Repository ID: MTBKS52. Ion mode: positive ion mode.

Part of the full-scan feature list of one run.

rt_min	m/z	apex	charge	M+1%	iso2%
13.37	505.255	5.7e1	-	-	-
13.37	112.516	3.3e1	-	-	-
13.37	243.888	3.2e1	-	-	-
13.37	539.183	2.8e1	-	-	-
13.37	101.509	1.1e1	-	-	-
13.38	541.189	1.4e1	-	-	-
13.38	448.254	1.3e1	-	-	-
13.38	137.967	1.3e1	-	-	-
13.39	337.272	4.8e1	-	-	-
13.40	245.878	1.0e1	-	-	-
13.41	142.992	1.3e1	-	-	-
13.41	154.966	1.1e1	-	-	-
13.42	145.955	2.1e1	-	-	-
13.42	466.266	2.0e1	-	-	-
13.42	114.012	1.1e1	-	-	-
13.42	149.026	1.1e1	-	-	-
13.43	182.968	3.1e1	-	-	-
13.43	140.961	1.1e1	-	-	-
13.45	113.014	3.3e1	-	-	-
13.45	223.988	2.0e1	-	-	-
13.46	284.916	1.2e1	-	-	-
13.47	184.986	5.3e1	-	-	-
13.47	143.964	4.6e1	-	-	-
13.47	241.889	2.0e1	-	-	-
13.47	145.959	1.7e1	-	-	-
13.47	531.269	1.3e1	-	-	-
13.48	243.883	3.4e1	-	-	-
13.48	271.094	1.3e1	-	-	-
13.48	580.210	1.1e1	-	-	-
13.49	141.959	2.1e1	-	-	-
13.50	302.975	3.7e1	-	-	-
13.50	537.193	1.8e1	-	-	-
13.50	304.979	1.1e1	-	-	-
13.50	115.965	3.1e1	-	-	-
13.50	284.912	1.6e1	-	-	-
13.50	125.972	1.2e1	-	-	-
13.50	457.237	1.1e1	-	-	-
13.51	101.069	1.8e1	-	-	-
13.51	117.961	1.5e1	-	-	-
13.53	182.964	3.4e1	-	-	-
13.53	270.094	2.8e1	-	-	-
13.53	113.963	2.0e1	-	-	-
13.53	531.278	1.5e1	-	-	-
13.54	337.268	4.1e1	-	-	-
13.55	141.955	1.7e1	-	-	-
13.55	137.965	1.4e1	-	-	-
13.56	138.972	1.4e1	-	-	-
13.57	541.183	2.8e1	-	-	-
13.57	483.275	2.7e1	-	-	-
13.57	448.247	1.8e1	-	-	-
13.60	165.988	1.8e1	-	-	-
13.61	483.265	3.8e1	-	-	-
13.61	243.887	3.0e1	-	-	-
13.61	145.955	2.2e1	-	-	-
13.62	284.913	1.3e1	-	-	-
13.63	186.980	3.1e1	-	-	-
13.63	270.100	2.9e1	-	-	-
13.63	117.963	1.2e1	-	-	-
13.63	291.603	1.1e1	-	-	-
13.64	141.985	3.6e1	-	-	-
13.64	641.120	1.3e1	-	-	-
13.64	578.201	1.2e1	-	-	-
13.64	270.593	1.1e1	-	-	-
13.65	540.191	2.4e1	-	-	-
13.65	100.012	2.1e1	-	-	-
13.67	140.994	3.7e1	-	-	-
13.67	112.517	3.1e1	-	-	-
13.68	140.997	3.3e1	-	-	-
13.68	540.203	2.0e1	-	-	-
13.69	143.959	4.4e1	-	-	-
13.69	639.123	1.9e1	-	-	-
13.69	965.518	1.5e1	-	-	-
13.69	484.271	1.3e1	-	-	-
13.70	101.008	1.3e1	-	-	-
13.71	491.274	2.5e1	-	-	-
13.71	284.914	1.8e1	-	-	-
13.72	483.271	4.4e1	-	-	-
13.72	302.976	3.8e1	-	-	-
13.72	466.258	2.6e1	-	-	-
13.73	241.886	1.9e1	-	-	-
13.74	506.255	3.5e1	-	-	-
13.75	540.189	1.9e1	-	-	-
13.76	304.969	1.3e1	-	-	-
13.77	541.181	2.9e1	-	-	-
13.77	158.964	2.6e1	-	-	-
13.77	466.266	2.1e1	-	-	-
13.77	271.091	1.8e1	-	-	-
13.77	291.604	1.3e1	-	-	-
13.78	113.016	2.7e1	-	-	-
13.78	290.607	2.2e1	-	-	-
13.79	241.881	2.0e1	-	-	-
13.82	186.977	2.8e1	-	-	-
13.82	113.964	2.0e1	-	-	-
13.82	156.994	1.4e1	-	-	-
13.83	337.267	1.4e1	-	-	-
13.83	117.961	1.2e1	-	-	-
13.85	580.579	1.1e1	-	-	-
13.87	143.959	5.1e1	-	-	-
13.87	223.989	2.6e1	-	-	-
13.87	245.877	2.3e1	-	-	-
13.87	337.275	1.8e1	-	-	-
13.87	448.259	1.5e1	-	-	-
13.87	138.976	1.0e1	-	-	-
13.89	145.957	3.1e1	-	-	-
13.89	144.986	1.6e1	-	-	-
13.89	156.993	1.4e1	-	-	-
13.90	313.908	1.3e1	-	-	-
13.92	245.881	1.9e1	-	-	-
13.94	182.966	2.8e1	-	-	-
13.95	142.991	2.3e1	-	-	-
13.95	101.010	1.4e1	-	-	-
13.95	286.906	1.1e1	-	-	-
13.96	141.960	2.2e1	-	-	-
13.96	101.070	1.8e1	-	-	-
13.96	100.013	1.8e1	-	-	-
13.96	113.962	1.6e1	-	-	-
13.97	165.987	1.7e1	-	-	-
13.98	243.885	4.8e1	-	-	-
13.98	186.980	4.1e1	-	-	-
13.99	182.962	3.2e1	-	-	-
13.99	284.910	2.3e1	-	-	-
13.99	154.969	1.2e1	-	-	-
14.00	158.960	2.2e1	-	-	-
14.00	256.913	1.3e1	-	-	-
14.00	245.882	2.2e1	-	-	-
14.00	313.908	1.2e1	-	-	-
14.01	117.959	1.6e1	-	-	-
14.01	417.237	1.3e1	-	-	-
14.01	125.970	1.3e1	-	-	-
14.01	466.436	1.3e1	-	-	-
14.02	145.957	3.0e1	-	-	-
14.02	141.958	2.1e1	-	-	-
14.03	138.980	1.3e1	-	-	-
14.04	223.989	2.3e1	-	-	-
14.05	142.992	2.0e1	-	-	-
14.05	445.121	1.3e1	-	-	-
14.05	580.583	1.1e1	-	-	-
14.05	141.983	4.8e1	-	-	-
14.05	158.963	1.7e1	-	-	-
14.05	114.014	1.5e1	-	-	-
14.06	165.988	1.7e1	-	-	-
14.08	443.332	1.4e1	-	-	-
14.11	352.322	1.2e1	-	-	-
14.11	182.963	3.5e1	-	-	-
14.11	110.018	1.8e1	-	-	-
14.11	156.989	1.1e1	-	-	-
14.12	279.231	5.1e1	-	-	-
14.12	337.149	1.7e1	-	-	-
14.14	165.993	2.1e1	-	-	-
14.15	335.152	3.2e1	-	-	-
14.16	284.909	2.0e1	-	-	-
14.16	524.520	1.1e1	-	-	-
14.18	117.959	1.5e1	-	-	-
14.19	270.093	2.2e1	-	-	-
14.20	101.506	1.2e1	-	-	-
14.20	576.542	1.0e1	-	-	-
14.21	142.992	2.0e1	-	-	-
14.21	554.561	1.1e1	-	-	-
14.22	101.070	2.0e1	-	-	-
14.22	466.435	1.1e1	-	-	-
14.23	245.882	2.1e1	-	-	-
14.23	541.193	1.9e1	-	-	-
14.25	141.981	4.9e1	-	-	-
14.25	145.959	2.1e1	-	-	-
14.25	531.397	1.8e1	-	-	-
14.25	594.598	1.7e1	-	-	-
14.25	114.013	1.0e1	-	-	-
14.26	466.267	3.2e1	-	-	-
14.26	156.994	1.1e1	-	-	-
14.27	566.567	1.4e1	-	-	-
14.27	443.330	1.4e1	-	-	-
14.27	492.458	1.1e1	-	-	-
14.27	144.986	1.7e1	-	-	-
14.28	311.258	4.6e1	-	-	-
14.28	113.965	1.4e1	-	-	-
14.29	592.583	1.9e1	-	-	-
14.29	312.261	1.7e1	-	-	-
14.29	520.505	1.1e1	-	-	-
14.31	145.954	2.6e1	-	-	-
14.31	562.529	1.4e1	-	-	-
14.31	636.646	1.0e1	-	-	-
14.32	284.912	2.4e1	-	-	-
14.33	568.572	1.2e1	-	-	-
14.33	531.374	1.1e1	-	-	-
14.33	536.185	1.1e1	-	-	-
14.34	466.260	4.6e1	-	-	-
14.34	448.258	4.6e1	-	-	-
14.34	290.609	2.2e1	-	-	-
14.34	632.598	1.1e1	-	-	-
14.35	449.239	1.2e1	-	-	-
14.35	117.960	1.1e1	-	-	-
14.36	138.979	1.2e1	-	-	-
14.37	223.989	2.2e1	-	-	-
14.37	101.506	1.3e1	-	-	-
14.37	618.591	1.1e1	-	-	-
14.37	646.605	1.0e1	-	-	-
14.38	245.880	2.4e1	-	-	-
14.38	137.965	1.1e1	-	-	-
14.38	630.605	1.1e1	-	-	-
14.38	590.554	1.1e1	-	-	-
14.39	284.916	2.1e1	-	-	-
14.39	270.593	1.5e1	-	-	-
14.39	100.957	1.1e1	-	-	-
14.40	156.987	1.3e1	-	-	-
14.40	537.200	1.2e1	-	-	-
14.41	141.986	3.4e1	-	-	-
14.41	466.420	1.4e1	-	-	-
14.42	483.276	1.7e1	-	-	-
14.42	536.517	1.2e1	-	-	-
14.42	355.276	1.2e1	-	-	-
14.42	685.126	1.1e1	-	-	-
14.43	186.983	3.5e1	-	-	-
14.43	526.525	1.3e1	-	-	-
14.43	965.522	1.2e1	-	-	-
14.44	634.634	1.3e1	-	-	-
14.44	550.533	1.1e1	-	-	-
14.44	538.534	1.4e1	-	-	-
14.44	117.961	1.3e1	-	-	-
14.45	145.954	2.7e1	-	-	-
14.45	594.599	1.5e1	-	-	-
14.45	566.555	1.5e1	-	-	-
14.45	620.610	1.5e1	-	-	-
14.46	142.989	2.5e1	-	-	-
14.46	286.906	1.7e1	-	-	-
14.46	483.276	1.7e1	-	-	-
14.46	113.965	1.0e1	-	-	-
14.47	540.192	2.6e1	-	-	-
14.47	608.596	1.5e1	-	-	-
14.47	286.913	1.2e1	-	-	-
14.47	313.905	1.2e1	-	-	-
14.47	114.010	1.1e1	-	-	-
14.47	632.599	1.1e1	-	-	-
14.48	141.981	5.0e1	-	-	-
14.48	536.525	1.6e1	-	-	-
14.48	540.551	1.2e1	-	-	-
14.49	506.253	3.3e1	-	-	-
14.49	101.073	1.4e1	-	-	-
14.49	496.480	1.6e1	-	-	-
14.50	142.993	1.9e1	-	-	-
14.50	564.549	1.2e1	-	-	-
14.50	578.203	1.1e1	-	-	-
14.52	506.262	4.5e1	-	-	-
14.52	542.184	1.6e1	-	-	-
14.52	566.571	1.6e1	-	-	-
14.52	510.492	1.4e1	-	-	-
14.52	546.500	1.2e1	-	-	-
14.52	468.468	1.1e1	-	-	-
14.53	537.188	1.5e1	-	-	-
14.53	534.493	1.4e1	-	-	-
14.53	630.593	1.3e1	-	-	-
14.53	554.559	1.2e1	-	-	-
14.54	507.256	2.7e1	-	-	-
14.54	506.473	1.5e1	-	-	-
14.54	241.890	1.3e1	-	-	-
14.54	482.468	1.3e1	-	-	-
14.54	112.515	3.1e1	-	-	-
14.54	466.444	1.6e1	-	-	-
14.55	541.195	5.4e1	-	-	-
14.55	312.263	2.0e1	-	-	-
14.55	552.537	1.9e1	-	-	-
14.55	457.307	1.4e1	-	-	-
14.56	639.132	2.6e1	-	-	-
14.56	534.504	1.5e1	-	-	-
14.56	592.583	1.5e1	-	-	-
14.56	156.992	1.2e1	-	-	-
14.56	634.624	1.2e1	-	-	-
14.57	641.103	1.7e1	-	-	-
14.57	536.184	1.3e1	-	-	-
14.58	687.116	1.4e1	-	-	-
14.59	101.507	1.7e1	-	-	-
14.59	314.275	1.5e1	-	-	-
14.59	572.508	1.1e1	-	-	-
14.60	537.185	1.2e1	-	-	-
14.60	457.317	1.8e1	-	-	-
14.60	117.958	1.6e1	-	-	-
14.60	606.607	1.4e1	-	-	-
14.60	609.614	1.1e1	-	-	-
14.61	145.959	2.8e1	-	-	-
14.61	508.481	2.2e1	-	-	-
14.61	538.530	2.2e1	-	-	-
14.61	574.524	1.2e1	-	-	-
14.62	494.462	2.0e1	-	-	-
14.62	286.909	1.6e1	-	-	-
14.62	244.889	1.1e1	-	-	-
14.63	541.187	5.6e1	-	-	-
14.63	256.265	4.7e1	-	-	-
14.63	639.121	2.8e1	-	-	-
14.63	290.608	2.2e1	-	-	-
14.63	580.573	1.7e1	-	-	-
14.64	550.534	1.4e1	-	-	-
14.64	605.584	1.2e1	-	-	-
14.64	646.611	1.2e1	-	-	-
14.64	622.638	1.2e1	-	-	-
14.65	256.259	3.0e1	-	-	-
14.65	483.274	2.9e1	-	-	-
14.65	965.521	1.6e1	-	-	-
14.65	662.646	1.5e1	-	-	-
14.65	596.604	1.1e1	-	-	-
14.65	578.561	2.0e1	-	-	-
14.65	165.989	1.3e1	-	-	-
14.65	241.889	1.3e1	-	-	-
14.65	581.580	1.2e1	-	-	-
14.65	654.327	1.1e1	-	-	-
14.66	115.966	2.9e1	-	-	-
14.66	413.280	1.8e1	-	-	-
14.66	506.482	1.7e1	-	-	-
14.66	534.493	1.6e1	-	-	-
14.66	659.281	1.6e1	-	-	-
14.66	304.974	1.2e1	-	-	-
14.67	637.308	5.4e1	-	-	-
14.67	145.953	3.1e1	-	-	-
14.67	314.273	2.3e1	-	-	-
14.67	542.194	2.1e1	-	-	-
14.67	548.514	1.6e1	-	-	-
14.67	138.976	1.3e1	-	-	-
14.67	562.544	1.2e1	-	-	-
14.67	578.194	1.2e1	-	-	-
14.67	540.554	1.2e1	-	-	-
14.67	117.963	1.2e1	-	-	-
14.67	644.595	1.1e1	-	-	-
14.68	576.554	1.8e1	-	-	-
14.68	632.610	1.8e1	-	-	-
14.68	113.964	1.0e1	-	-	-
14.69	536.516	1.8e1	-	-	-
14.70	580.582	2.4e1	-	-	-
14.70	640.136	1.5e1	-	-	-
14.70	537.192	1.4e1	-	-	-
14.71	182.960	3.1e1	-	-	-
14.71	270.594	1.8e1	-	-	-
14.71	540.545	1.7e1	-	-	-
14.71	480.467	1.2e1	-	-	-
14.71	223.991	2.8e1	-	-	-
14.71	560.519	1.4e1	-	-	-
14.71	466.443	1.4e1	-	-	-
14.71	553.544	1.3e1	-	-	-
14.71	616.581	1.1e1	-	-	-
14.72	140.996	4.9e1	-	-	-
14.72	594.594	2.2e1	-	-	-
14.72	554.554	1.7e1	-	-	-
14.72	596.598	1.7e1	-	-	-
14.72	685.124	1.6e1	-	-	-
14.73	548.524	1.7e1	-	-	-
14.73	641.110	1.7e1	-	-	-
14.73	494.471	1.6e1	-	-	-
14.73	927.228	1.3e1	-	-	-
14.74	245.880	2.8e1	-	-	-
14.74	101.069	2.8e1	-	-	-
14.74	620.603	2.2e1	-	-	-
14.75	687.123	1.6e1	-	-	-
14.75	558.510	1.2e1	-	-	-
14.75	588.553	1.1e1	-	-	-
14.75	273.163	1.1e1	-	-	-
14.75	100.957	1.0e1	-	-	-
14.76	284.910	3.1e1	-	-	-
14.76	290.605	2.1e1	-	-	-
14.76	632.622	1.4e1	-	-	-
14.76	526.520	1.3e1	-	-	-
14.76	608.602	2.5e1	-	-	-
14.76	543.184	2.2e1	-	-	-
14.76	484.479	1.1e1	-	-	-
14.77	506.257	5.1e1	-	-	-
14.77	609.620	2.0e1	-	-	-
14.77	485.285	1.8e1	-	-	-
14.78	270.598	1.8e1	-	-	-
14.78	656.609	1.2e1	-	-	-
14.78	497.466	1.1e1	-	-	-
14.79	480.457	1.9e1	-	-	-
14.79	687.139	1.8e1	-	-	-
14.79	578.563	1.7e1	-	-	-
14.79	509.508	1.2e1	-	-	-
14.80	223.986	2.2e1	-	-	-
14.80	117.958	1.3e1	-	-	-
14.80	574.529	1.3e1	-	-	-
14.80	581.579	1.1e1	-	-	-
14.81	633.610	1.4e1	-	-	-
14.81	158.964	1.4e1	-	-	-
14.81	146.976	1.2e1	-	-	-
14.82	538.529	2.3e1	-	-	-
14.82	730.532	1.4e1	-	-	-
14.82	965.524	1.3e1	-	-	-
14.82	244.892	1.3e1	-	-	-
14.82	715.190	1.2e1	-	-	-
14.82	553.551	1.1e1	-	-	-
14.82	716.206	1.1e1	-	-	-
14.82	661.642	1.1e1	-	-	-
14.82	271.096	3.5e1	-	-	-
14.82	483.262	2.5e1	-	-	-
14.82	506.465	1.9e1	-	-	-
14.82	314.273	1.9e1	-	-	-
14.82	482.463	1.5e1	-	-	-
14.82	100.955	1.4e1	-	-	-
14.82	102.127	1.0e1	-	-	-
14.83	186.980	3.9e1	-	-	-
14.83	641.125	2.4e1	-	-	-
14.83	987.535	1.4e1	-	-	-
14.84	639.125	3.1e1	-	-	-
14.84	527.236	2.9e1	-	-	-
14.84	643.118	1.6e1	-	-	-
14.84	628.582	1.5e1	-	-	-
14.84	536.190	1.0e1	-	-	-
